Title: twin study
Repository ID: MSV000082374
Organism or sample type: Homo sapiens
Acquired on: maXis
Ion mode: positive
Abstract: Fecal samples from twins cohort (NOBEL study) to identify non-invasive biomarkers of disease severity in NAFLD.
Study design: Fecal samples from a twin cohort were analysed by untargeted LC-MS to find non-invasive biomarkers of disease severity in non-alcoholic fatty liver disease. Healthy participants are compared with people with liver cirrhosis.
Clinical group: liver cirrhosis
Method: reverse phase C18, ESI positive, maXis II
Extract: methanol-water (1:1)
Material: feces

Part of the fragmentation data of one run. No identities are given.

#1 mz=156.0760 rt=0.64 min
156.0741:100 149.0484:13 82.0284:12 106.9952:10 111.9819:8 128.0036:7 142.9856:7 99.0540:7 109.1016:7 113.9614:6 125.0001:6 133.9737:5 141.0406:5

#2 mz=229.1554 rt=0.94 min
229.1570:100 116.0686:61 86.0944:30 198.0700:18 181.9542:14 217.0477:13 86.0745:11 225.0747:11 163.9498:10 181.0857:10 209.1136:10 216.0626:10 176.0514:10 214.0953:9 205.0098:9 84.9594:8 215.1183:8 110.0712:8 113.9622:7 105.9329:7 205.1218:6 195.1222:6 199.0412:6 201.1277:6 119.0593:5

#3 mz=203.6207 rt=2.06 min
91.0528:100 84.0794:88 116.0699:43 181.1196:36 92.0560:11 117.0704:7 155.1152:6 80.0601:6 127.1333:5 173.1308:4 85.0922:4 117.9885:3 132.0401:3 176.9887:3 201.1261:3 155.0226:3 201.9556:3

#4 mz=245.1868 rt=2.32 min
86.0962:100 245.1889:62 199.1763:14 232.1525:8 218.0764:7 225.0977:6 238.1651:6 241.0356:6 223.1476:5 241.2089:5 211.1252:4 149.0587:4 227.1445:4 205.0199:4 219.9724:4 242.1599:4 98.0606:4 189.1375:4 214.0379:4 237.1125:4 132.0869:3 227.0708:3 201.1237:3 204.9804:3 228.0892:3

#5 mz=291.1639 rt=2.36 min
291.1652:100 98.0606:9 131.1269:7 86.0314:4 147.1163:4 97.0793:4 201.0576:3 157.1071:3 277.1456:3 278.1195:3 157.1302:3 194.0672:3 203.1108:3 215.1349:3 217.0715:3 286.1432:3 130.0929:3 144.0572:3 175.0365:3 193.1382:3 230.0355:3 249.1096:2 255.1429:2 257.2413:2

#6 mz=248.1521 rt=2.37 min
225.0909:100 155.1150:29 84.0822:25 229.2016:23 179.0869:20 156.1266:16 91.0602:14 196.1064:13 104.0596:12 172.1438:12 226.0985:12 171.1499:12 120.0532:11 92.0639:11 111.1019:11 147.0477:11 201.0485:11 103.0592:10 112.1167:9 132.0562:9 182.0772:9 113.1184:8 176.1161:8 206.0813:8 210.2312:8 197.0668:8 199.0822:8 241.0917:8

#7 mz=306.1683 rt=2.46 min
306.1688:100 298.1520:9 157.1086:8 201.0548:7 241.0363:6 98.0597:5 131.1293:5 166.0928:3 230.1511:3 246.0869:3 234.0580:3 275.1578:3 299.1443:3 230.1055:3 96.0484:3 112.0904:3 153.0785:3 154.0030:3 258.1129:3 117.0531:2 165.0480:2 173.0287:2 290.0719:2 230.0128:2 264.0797:2 295.0343:2

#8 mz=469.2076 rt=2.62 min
469.2113:100 235.0675:16 124.0762:15 451.2023:13 263.0766:12 262.0664:12 221.0588:11 207.0848:11 295.0948:11 189.0677:10 166.0739:10 251.0733:10 321.0802:9 467.2631:9 376.2147:8 278.0596:8 299.1480:8 462.2162:8 208.0931:8 270.1711:7 273.0855:7 157.1047:7 136.0746:6 180.0858:6 302.1040:6 358.1684:6 404.0915:6 217.0798:6

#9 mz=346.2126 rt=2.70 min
346.2113:100 125.0834:34 337.7147:16 276.1699:14 291.1943:13 292.1974:13 239.1244:13 166.0836:12 331.2234:12 344.1781:12 327.1030:11 121.0940:11 191.1183:11 155.1150:10 255.0266:10 84.0462:10 251.1548:10 275.1617:10 339.1990:10 208.0274:10 168.0988:9 227.1612:9 276.1046:9 303.1394:9 113.0545:9 224.1235:9 263.8940:9 237.1123:8

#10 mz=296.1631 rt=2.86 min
211.1229:100 124.0720:79 125.0797:61 223.1190:50 285.1599:39 296.1649:30 195.0919:27 196.1021:26 239.1549:25 224.1272:25 209.1117:24 126.0879:23 136.0749:20 164.0662:20 110.0624:19 270.1342:18 197.1038:17 164.0484:16 208.1066:16 79.0538:13 201.0279:13 225.1341:13 273.1714:13 194.0778:12 80.0594:12 96.0785:11 210.1133:11 166.0629:11

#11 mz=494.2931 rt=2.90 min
414.3370:100 396.3312:77 494.2954:72 415.3455:29 397.3327:20 416.3412:18 129.1030:9 381.3148:8 234.1026:8 292.1538:8 270.1449:7 311.0801:7 299.0532:6 339.1931:6 413.3348:6 118.0777:5 107.0779:5 260.2321:5 91.0524:5 291.1761:5 359.0478:5 171.0267:4 183.1109:4 297.0779:4 370.3210:4 486.2541:4 119.0677:4 137.1127:4

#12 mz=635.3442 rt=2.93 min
387.1896:100 589.3004:51 511.2691:50 388.1982:21 510.2607:21 512.2728:20 358.1537:17 590.2994:17 635.3503:15 465.2261:15 464.2239:14 270.1346:12 346.1914:12 313.1531:9 333.1869:9 299.1347:9 301.1526:9 226.1053:8 359.1564:7 198.1167:7 210.1185:7 211.1181:7 468.3286:6 348.2023:6 334.1848:6 357.1458:6 347.1941:6 386.1808:6

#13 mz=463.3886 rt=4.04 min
463.3938:100 405.3520:17 86.0947:15 406.3492:8 177.1529:7 187.1396:7 332.1507:6 128.1096:6 164.9520:6 254.2210:6 98.0990:6 369.7012:6 108.0868:5 205.1349:5 377.3499:5 120.0895:5 195.1314:5 161.1182:5 304.2961:5 426.3311:5 364.3459:5 402.0490:5 107.0859:4 128.0895:4 185.9783:4 189.1673:4 449.2423:4 440.1644:4

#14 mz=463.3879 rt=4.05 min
463.3891:100 128.1064:25 405.3447:23 187.1456:14 324.2837:6 169.1338:5 233.2098:5 409.0861:5 227.1799:5 189.1102:5 306.9943:5 145.1323:5 388.3291:5 393.1212:5 446.3892:4 290.8770:4 336.2932:4 403.3849:4 135.1176:4 363.3505:4 387.3394:4 406.3191:4 98.0947:4 306.3060:4 86.0978:4 136.1149:4 304.3000:4 346.3095:3

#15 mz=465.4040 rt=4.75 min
187.1427:100 465.4073:47 128.1084:41 145.1353:14 86.0943:13 188.1408:7 303.2596:7 133.1017:6 85.0665:6 146.1341:5 388.3554:5 95.0837:5 187.0915:4 378.1974:4 109.1025:4 245.1857:4 84.0837:3 299.0478:3

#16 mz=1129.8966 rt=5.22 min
359.2942:100 360.2975:26 323.2696:10 149.1321:9 341.2795:9 753.6014:8 195.1376:7 135.1182:6 163.1490:6 177.1649:5 754.5969:5 735.5869:4 361.2992:4 263.2024:4 223.1689:4 249.1849:4 203.1815:4 181.1258:4 342.2847:3 213.1600:3 717.5914:3

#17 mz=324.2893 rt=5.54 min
324.2915:100 307.2651:24 263.2346:14 193.0898:13 283.2693:11 109.1002:11 81.0729:10 163.1503:10 169.1250:9 185.1494:9 245.2303:9 242.8896:8 116.9704:8 219.1696:8 151.1109:7 198.1465:7 267.2638:7 222.0979:7 251.0630:7 97.1037:6 231.0519:6 285.2833:6 207.2078:6 186.1469:6 221.1517:6 296.1901:6 322.2360:6 261.1620:5

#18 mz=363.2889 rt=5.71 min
363.2928:100 200.1399:13 360.7773:13 198.1283:11 357.2549:8 135.9987:6 321.2029:5

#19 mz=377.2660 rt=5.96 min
377.2645:100 366.2432:10 375.1386:9 229.1883:8 113.0694:7 275.1977:6 311.2961:6 341.1874:5 349.2342:5

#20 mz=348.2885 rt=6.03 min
348.2908:100 333.9993:14 93.0649:9 343.8989:4

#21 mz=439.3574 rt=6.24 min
203.1795:100 191.1799:96 439.3594:83 205.1952:49 249.1826:46 189.1604:33 163.1480:26 147.1154:24 149.1328:18 204.1856:16 81.0692:16 247.1670:15 192.1822:14 261.1864:14 250.1837:12 393.3508:12 119.0848:11 133.1024:11 133.0808:11 201.1650:11 190.1723:10 95.0849:9 394.3574:9 206.1987:8 177.1636:8 217.1940:8 221.1511:8 177.0926:7

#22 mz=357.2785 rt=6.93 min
357.2802:100 261.1871:12 135.1130:11 262.1926:10 215.1860:10 133.1021:9 355.1655:8 331.3098:7 95.0844:7 355.2856:7 161.1259:6 207.1375:6 109.1039:6 213.1214:6 221.1567:6 279.2301:6 187.1707:5 247.1698:5 266.2827:5 207.1023:5 107.0879:5 225.1825:5 208.1434:4 337.2509:4 163.1500:4 279.2687:4 265.2226:4 322.9739:4

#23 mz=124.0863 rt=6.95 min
124.0876:100 124.0330:39 124.0631:12 123.1121:5

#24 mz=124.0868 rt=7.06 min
124.0875:100 124.0371:40 123.9702:11

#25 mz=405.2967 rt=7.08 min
405.2959:100 403.2832:12 125.0224:2 403.1927:1 339.2237:1 345.2803:1 349.2408:1 293.1675:1 286.0873:1 387.3304:1 257.0363:1 329.1600:1 403.0496:1 250.1750:1 333.2040:1 291.0646:1 345.2417:1 388.0957:1 149.0975:1 164.0362:1

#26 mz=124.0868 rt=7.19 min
124.0875:100 115.9611:7

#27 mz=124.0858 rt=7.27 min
124.0854:100 84.0432:10 83.0628:9

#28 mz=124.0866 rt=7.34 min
124.0863:100 124.0380:15 123.0900:14 123.0415:8

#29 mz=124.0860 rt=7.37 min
124.0861:100 124.0323:13

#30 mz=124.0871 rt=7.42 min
124.0846:100 107.0606:13

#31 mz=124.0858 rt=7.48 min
124.0877:100 83.0584:15 84.0559:5

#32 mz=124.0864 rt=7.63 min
124.0868:100 83.0597:4

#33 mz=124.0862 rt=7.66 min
124.0860:100 83.0611:13

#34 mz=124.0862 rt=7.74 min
124.0866:100 83.0613:7

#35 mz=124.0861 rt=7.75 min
124.0846:100 123.9574:11 123.0897:10

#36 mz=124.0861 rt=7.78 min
124.0858:100 83.0579:14

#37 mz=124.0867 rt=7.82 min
124.0871:100 124.0386:14 123.0931:10 123.9693:10 123.9052:9 123.9190:9

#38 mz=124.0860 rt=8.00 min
124.0861:100 83.0592:6

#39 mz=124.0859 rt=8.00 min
124.0846:100 123.0948:11 124.0322:4 123.0548:3

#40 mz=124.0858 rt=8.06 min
124.0863:100 83.0576:5

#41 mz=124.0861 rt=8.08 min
124.0869:100 83.0635:10

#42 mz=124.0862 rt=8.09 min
124.0864:100 107.0607:6

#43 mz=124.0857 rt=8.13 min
124.0859:100 83.0598:12 122.0213:4 106.0650:3 100.9473:2

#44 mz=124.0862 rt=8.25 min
124.0866:100 83.0581:12

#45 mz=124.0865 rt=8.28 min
124.0849:100 83.0614:3

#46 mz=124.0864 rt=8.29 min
124.0870:100 82.9382:6

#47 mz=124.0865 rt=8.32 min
124.0849:100 83.0598:14 84.0800:6 107.0604:4

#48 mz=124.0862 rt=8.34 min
124.0865:100 83.0593:14

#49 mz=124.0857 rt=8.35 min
124.0857:100 123.0925:15 124.0381:11

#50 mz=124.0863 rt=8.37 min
124.0852:100 95.0588:6

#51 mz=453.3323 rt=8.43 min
187.0346:100 453.3376:71 188.0388:23 450.4038:7 451.3295:7 121.0617:6 376.4161:6 393.2014:6 393.3252:6 165.0839:5 323.1110:5 219.1372:5 435.2050:5 216.0065:5 177.0515:4 205.0393:4 340.9738:4 137.0584:3 181.0853:3 383.2041:3 339.0996:3 449.6633:3
